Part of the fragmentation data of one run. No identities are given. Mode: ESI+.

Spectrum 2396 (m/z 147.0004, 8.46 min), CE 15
94.494	54
115.646	100

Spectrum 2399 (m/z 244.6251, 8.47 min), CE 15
50.896	36
68.929	21
70.047	14
70.070	39
78.959	13
86.068	25
93.064	39
100.038	12
116.129	28
126.933	32
129.034	29
130.072	100
141.094	13
143.107	17
150.865	18
154.171	18
163.210	50
166.072	41
168.089	15
168.938	10
172.867	14
189.042	16
191.210	16
195.890	16
205.169	10
208.144	11
216.213	30
219.084	28
220.008	29
223.796	20
225.081	12
226.079	18
230.008	52
234.731	34

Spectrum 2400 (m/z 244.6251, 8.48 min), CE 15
91.048	68
100.030	98
126.081	33
160.066	100
165.958	74
168.153	39
174.964	71
189.093	52
211.149	47
224.075	61
225.079	26
229.080	41
241.038	50

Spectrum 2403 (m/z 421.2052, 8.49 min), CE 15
81.998	15
105.979	18
107.083	29
112.069	25
139.065	26
168.092	29
180.057	14
196.114	21
206.099	14
224.108	29
228.950	14
245.897	15
258.879	14
265.846	34
274.694	60
284.810	38
292.769	27
307.051	21
320.796	22
323.116	19
327.280	23
332.408	17
345.124	15
347.658	20
348.154	30
353.695	15
361.123	13
362.137	89
363.116	20
363.138	100
364.157	19
365.075	14
365.151	16
376.125	16
393.092	18
421.204	17

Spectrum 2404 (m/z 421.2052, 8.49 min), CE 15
78.982	5
85.024	6
93.064	23
96.046	5
97.058	11
110.053	7
121.054	9
125.099	7
140.091	7
149.049	5
167.057	15
167.061	12
168.060	11
178.107	6
179.029	6
180.090	9
188.096	5
196.120	6
205.180	7
212.110	7
224.111	14
252.138	8
256.150	6
266.864	7
276.123	6
295.147	11
317.691	9
320.124	5
354.929	7
362.137	100
363.130	6
363.139	17
364.156	10
365.117	9
378.683	5
406.950	6

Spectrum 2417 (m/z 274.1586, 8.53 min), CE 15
72.065	82
74.964	51
93.064	41
111.859	39
112.068	74
121.055	74
124.067	43
127.028	30
127.085	70
128.015	29
136.066	70
138.080	66
143.892	48
148.065	54
153.066	46
155.079	57
175.844	39
176.142	54
178.072	81
178.114	34
179.078	46
181.225	31
183.895	35
188.098	41
191.077	44
203.933	33
211.008	29
215.093	81
221.113	45
224.109	31
229.222	34
233.110	30
234.093	42
251.879	31
252.106	100
263.158	56

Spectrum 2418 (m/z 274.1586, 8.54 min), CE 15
94.057	25
99.008	15
103.047	16
105.060	23
121.037	18
136.064	24
138.080	26
146.077	41
146.081	74
150.083	40
155.081	19
166.075	22
176.125	35
178.110	19
189.048	100
200.041	34
207.097	56
210.095	20
215.089	49
224.112	32
233.113	24
269.184	23

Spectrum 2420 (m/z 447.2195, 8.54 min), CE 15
73.033	7
78.981	5
97.095	5
112.069	6
137.085	4
165.080	10
222.132	54
223.135	12
224.145	7
267.152	9
268.135	5
339.314	9
387.166	28
388.150	100
388.167	24
388.188	5
389.145	14
389.156	23
389.175	6
390.147	7
447.218	25

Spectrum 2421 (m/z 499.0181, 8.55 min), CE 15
99.060	11
132.074	24
150.974	12
164.100	21
165.076	12
167.084	11
172.062	16
178.110	14
178.120	15
181.121	19
219.130	13
224.082	12
232.158	13
249.150	12
277.272	18
278.170	10
280.916	24
302.165	13
305.323	21
350.912	18
353.398	19
426.158	23
428.761	29
439.210	37
440.188	12
441.193	26
442.186	12
443.057	42
444.176	38
444.183	100
444.951	17
450.398	18
459.004	15
472.215	35
483.303	13
497.455	12

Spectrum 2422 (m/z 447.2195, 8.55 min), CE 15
95.077	6
97.094	9
112.069	7
121.093	7
137.086	10
143.112	6
165.078	25
222.132	54
304.164	7
364.960	6
387.164	20
387.172	6
388.151	100
388.170	19
389.154	18
389.176	6
390.138	4
447.216	38

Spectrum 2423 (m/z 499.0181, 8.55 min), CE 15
139.079	22
144.071	18
150.085	22
157.075	9
177.113	31
178.119	7
189.043	11
191.104	17
193.121	21
207.135	12
219.135	22
237.147	7
257.751	16
305.164	7
306.150	7
320.130	17
330.114	8
350.052	9
351.099	10
361.183	11
382.720	8
387.061	9
426.176	12
440.188	65
441.190	26
441.199	19
443.184	41
443.194	19
444.169	18
444.182	100
444.192	25
481.116	14

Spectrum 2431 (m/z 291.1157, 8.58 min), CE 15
52.993	10
68.969	11
68.998	10
74.100	25
92.939	10
103.014	8
106.005	9
109.057	20
109.060	19
109.077	18
121.013	10
121.905	7
125.099	100
126.099	12
146.150	9
147.001	12
149.018	7
169.025	8
169.165	10
173.906	11
185.014	7
187.029	27
189.041	13
189.046	10
196.104	10
196.235	12
199.158	8
204.848	8
214.039	12
215.047	7
231.069	7
233.109	12
236.280	23
242.725	23
244.218	29
291.114	49

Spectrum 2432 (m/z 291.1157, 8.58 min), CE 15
78.978	4
103.013	8
108.077	12
109.059	15
110.077	5
110.090	16
125.100	100
126.082	6
126.101	9
135.821	5
147.000	5
164.039	9
171.098	20
172.085	10
178.068	5
187.030	6
189.046	12
190.046	7
208.117	4
216.049	6
218.048	9
234.098	5
240.089	5
267.307	5
274.719	10
279.716	5
291.112	19

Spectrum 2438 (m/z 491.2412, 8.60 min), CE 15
78.979	5
149.083	4
153.105	5
161.085	4
165.031	10
189.043	6
191.097	7
202.076	5
222.134	5
234.908	4
238.301	6
248.146	7
276.142	6
287.072	4
294.150	12
415.169	5
432.173	100
433.173	35
433.186	5
434.172	12
435.180	7
461.426	5
491.239	28
491.246	15

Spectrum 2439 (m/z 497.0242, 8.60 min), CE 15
65.036	22
91.043	13
121.091	23
131.073	17
163.111	12
182.105	11
184.106	33
184.902	46
224.075	15
248.144	11
261.868	14
268.083	22
288.884	25
299.674	24
306.739	12
307.153	21
356.938	15
360.963	23
367.315	32
379.199	16
379.944	31
389.859	14
397.921	22
399.423	17
403.022	20
405.402	36
436.425	86
436.443	11
440.191	24
441.163	12
441.187	14
444.788	17
454.353	73
459.835	68
467.188	22
467.405	100

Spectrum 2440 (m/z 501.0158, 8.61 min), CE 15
69.983	31
109.093	14
122.048	13
124.030	13
138.080	8
144.069	8
145.019	6
150.081	6
153.076	6
154.044	7
167.084	10
180.086	17
181.117	17
189.043	10
191.110	6
192.123	5
211.864	10
219.137	5
222.131	7
224.080	23
236.163	5
257.080	5
266.124	8
282.163	7
282.770	6
359.057	5
382.417	7
389.152	9
397.099	5
426.244	32
442.179	12
443.176	11
444.163	19
444.175	100
445.161	8
445.196	9

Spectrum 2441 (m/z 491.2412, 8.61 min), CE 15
152.096	4
191.094	10
253.114	8
276.140	11
294.150	29
414.158	10
432.174	100
433.166	6
433.178	22
434.177	5
461.453	5
491.237	16
491.248	16

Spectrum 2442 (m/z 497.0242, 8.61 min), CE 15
168.077	58
168.090	36
171.072	36
177.034	42
178.073	27
189.047	55
215.099	33
230.236	33
236.042	25
245.098	56
276.821	45
337.184	35
359.388	49
360.167	100
391.153	38
396.955	33
437.145	65
440.197	27
441.196	84
444.790	76
450.733	69
479.133	65
482.086	44

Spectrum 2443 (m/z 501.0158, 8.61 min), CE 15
135.034	10
136.084	8
147.039	9
153.856	23
162.082	6
168.089	10
194.105	9
203.110	12
213.078	14
219.136	10
229.235	7
236.160	8
237.164	9
282.162	12
306.140	21
306.161	13
307.154	8
326.091	29
368.269	6
385.150	18
388.149	6
389.150	10
392.821	11
402.173	16
413.062	10
426.163	7
441.177	11
441.191	11
444.113	10
444.172	30
444.187	100
445.103	6
445.163	20
445.178	15
445.189	10
446.195	6

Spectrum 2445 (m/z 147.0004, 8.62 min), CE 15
55.984	68
59.019	100
88.860	31
102.007	25
106.051	51
121.944	33
124.072	25
135.072	32
145.060	98

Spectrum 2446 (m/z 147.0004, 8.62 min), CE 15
135.287	100

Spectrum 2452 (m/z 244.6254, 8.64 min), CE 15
51.969	90
64.052	54
72.055	18
74.926	29
94.998	21
96.026	16
97.874	25
98.962	21
138.049	32
138.997	19
153.053	25
154.038	30
155.934	20
162.049	48
167.077	21
175.989	20
177.099	18
183.775	42
190.904	19
200.077	27
202.096	16
205.035	35
224.076	19
225.984	36
228.926	21
231.211	64
232.849	43
236.851	35
236.863	32
238.241	100
239.266	41

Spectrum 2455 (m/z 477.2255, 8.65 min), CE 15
74.091	7
95.081	6
107.081	9
112.068	15
135.074	10
138.940	7
148.103	8
149.088	9
193.122	12
208.117	7
222.095	6
224.079	8
226.097	6
241.299	6
253.143	7
257.133	7
264.134	7
280.140	7
281.141	6
305.170	13
333.921	9
344.098	6
374.138	8
375.132	6
400.147	18
402.143	12
412.147	7
417.075	8
418.139	21
418.159	88
418.286	8
419.161	75
420.167	10
420.456	7
446.135	7
477.225	100

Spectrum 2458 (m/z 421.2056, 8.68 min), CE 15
97.022	4
121.058	11
154.111	9
155.107	4
167.059	5
174.106	37
178.068	6
178.111	12
193.072	6
196.116	17
224.108	24
225.122	17
233.148	6
245.086	12
256.041	10
261.036	7
270.196	5
303.119	6
320.105	13
344.343	10
362.137	100
363.136	36
363.174	7
365.140	12
421.203	16

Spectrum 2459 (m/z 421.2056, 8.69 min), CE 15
70.063	14
85.022	8
97.058	24
112.068	14
112.077	8
121.054	8
136.101	7
149.047	6
167.059	4
171.097	6
178.114	4
179.114	6
180.126	5
196.122	10
205.055	4
206.104	7
224.113	30
243.115	13
335.115	11
337.185	11
340.093	11
344.128	4
345.136	8
346.138	11
347.152	5
349.890	8
362.135	100
362.140	49
362.291	6
363.138	40
363.731	6
421.201	5
421.209	6

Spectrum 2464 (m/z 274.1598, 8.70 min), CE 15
77.033	25
78.980	15
79.049	11
99.060	14
112.069	36
113.069	27
115.877	15
121.053	23
125.077	22
129.063	13
155.085	41
167.027	30
171.136	23
178.112	24
194.068	32
195.054	13
205.124	20
205.242	15
206.101	16
207.053	21
215.087	46
222.124	19
224.111	100
234.092	24
237.801	15
246.274	19
251.789	18
252.103	80
260.215	44
261.890	33
262.034	41

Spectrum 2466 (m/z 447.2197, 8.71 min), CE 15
112.068	4
123.035	7
137.061	5
164.097	6
222.133	35
222.139	8
223.137	7
249.144	5
250.130	5
374.245	7
387.166	18
388.150	100
389.148	17
389.164	9
390.155	5
447.219	14

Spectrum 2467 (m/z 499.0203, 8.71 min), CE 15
99.057	31
99.062	23
125.848	48
154.872	25
193.107	29
204.126	59
236.160	43
238.300	38
258.081	29
264.144	45
288.880	26
295.699	24
315.899	100
329.096	27
344.990	44
348.027	24
355.826	53
359.841	37
359.960	48
378.654	26
383.227	65
398.170	24
400.867	27
402.169	34
438.368	25
440.182	46
440.190	56
441.172	27
441.194	66
443.152	23
443.175	50
443.194	81
444.183	97
444.197	29
465.178	33
486.246	35

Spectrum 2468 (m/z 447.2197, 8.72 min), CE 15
112.067	5
164.096	7
165.080	6
194.103	7
221.149	4
222.133	42
250.125	6
268.139	5
387.165	31
388.151	100
388.172	6
389.148	19
389.157	23
390.155	8
447.220	16

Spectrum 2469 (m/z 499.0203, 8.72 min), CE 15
80.047	40
99.067	28
123.037	32
164.055	17
165.130	34
169.904	19
179.028	73
221.111	34
238.128	28
245.004	16
273.863	36
305.160	28
306.162	24
355.940	14
401.144	19
401.363	48
402.174	58
421.972	27
426.159	47
439.089	43
440.184	93
441.191	47
441.200	11
442.151	19
442.182	31
443.178	26
444.171	35
444.184	100
455.756	53
458.519	29
462.032	67

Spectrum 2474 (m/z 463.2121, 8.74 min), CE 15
76.995	17
83.958	37
94.974	22
128.062	18
132.103	12
136.104	37
151.100	16
171.035	17
186.997	33
191.897	17
199.020	19
208.052	12
208.184	14
222.130	22
234.053	42
237.081	29
239.923	29
259.213	25
279.153	35
285.075	22
320.386	26
333.713	28
335.260	23
361.285	41
377.889	18
381.927	16
388.144	22
392.278	27
395.944	26
404.140	100
405.142	21
410.111	12
411.469	19
426.691	29
439.415	23
463.212	51

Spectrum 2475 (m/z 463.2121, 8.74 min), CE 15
98.862	11
104.963	18
134.979	22
142.069	30
155.083	24
180.987	9
183.176	10
186.813	22
187.117	13
189.044	10
217.039	29
220.112	31
229.801	9
238.128	32
266.114	29
266.127	16
277.086	9
281.280	51
291.337	9
326.080	14
362.177	11
363.761	21
372.299	16
379.457	29
386.791	18
388.150	21
397.393	22
404.144	100
404.186	30
405.147	11
405.235	12
406.150	18
406.159	10
406.253	10
407.144	25
419.355	34

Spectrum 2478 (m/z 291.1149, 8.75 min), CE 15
84.076	6
105.921	6
109.056	6
125.100	100
126.096	7
126.102	7
171.099	7
181.231	5
189.046	6
197.072	7
201.849	4
220.008	8
238.847	6
248.916	4
256.818	7
260.951	7
267.245	7
273.139	4
291.117	17

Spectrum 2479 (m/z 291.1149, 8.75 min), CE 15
50.067	7
67.081	5
77.034	4
84.077	7
93.063	16
121.979	4
125.099	100
126.103	16
145.022	18
158.872	7
160.894	5
171.098	19
171.102	14
172.086	15
177.086	4
180.013	4
187.027	10
187.032	48
189.046	5
198.114	17
204.055	6
216.054	5
273.891	29
289.166	9
291.117	61

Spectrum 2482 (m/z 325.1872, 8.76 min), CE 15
52.985	11
53.917	7
61.981	8
81.027	9
91.050	6
94.069	10
94.089	7
101.019	16
107.080	13
109.921	12
110.089	8
111.074	13
132.043	31
146.087	9
152.021	7
153.080	12
163.061	17
166.113	6
166.954	25
180.133	7
206.101	15
210.177	10
213.077	7
222.134	10
222.888	9
224.284	18
225.208	10
238.125	16
265.108	7
266.120	100
267.121	53
271.948	12
283.085	9
310.933	11
315.872	8
325.190	29

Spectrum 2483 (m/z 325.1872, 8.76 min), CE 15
81.063	16
83.045	9
97.059	9
110.065	7
130.054	9
135.071	16
135.106	8
146.084	14
152.021	6
154.074	11
163.063	21
165.092	17
166.109	13
180.124	6
181.060	11
182.065	24
187.026	7
189.043	17
206.098	8
210.103	10
210.132	18
220.115	13
223.142	14
235.086	17
237.098	8
245.007	9
252.123	12
266.117	100
266.122	63
267.119	10
267.126	10
268.132	7
268.976	11
275.735	19
300.969	7
325.186	31

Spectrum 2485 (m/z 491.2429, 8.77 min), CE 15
138.083	4
139.891	4
276.137	5
294.145	9
294.156	6
296.152	4
311.732	6
332.658	5
333.172	4
347.047	11
372.336	4
386.170	6
414.165	10
418.834	6
432.171	100
433.173	20
433.184	8
487.579	4
491.245	30

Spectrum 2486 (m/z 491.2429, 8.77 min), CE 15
138.081	6
145.091	5
163.101	5
191.092	8
266.155	5
276.138	6
294.148	25
295.150	10
296.851	4
336.261	9
414.162	11
415.167	4
432.171	100
433.171	10
433.180	8
434.170	7
479.067	5
491.238	38

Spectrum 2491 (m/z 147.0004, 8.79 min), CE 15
51.717	43
53.258	26
61.242	30
66.514	52
66.646	26
68.398	54
77.593	24
79.171	27
80.926	25
82.716	62
83.313	36
96.207	56
116.197	32
123.785	100
125.114	40
128.604	95
132.518	26
136.483	57

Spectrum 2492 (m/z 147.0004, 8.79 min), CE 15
83.370	25
103.835	34
112.823	100
142.763	89

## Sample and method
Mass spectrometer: Waters SYNAPT G2-S
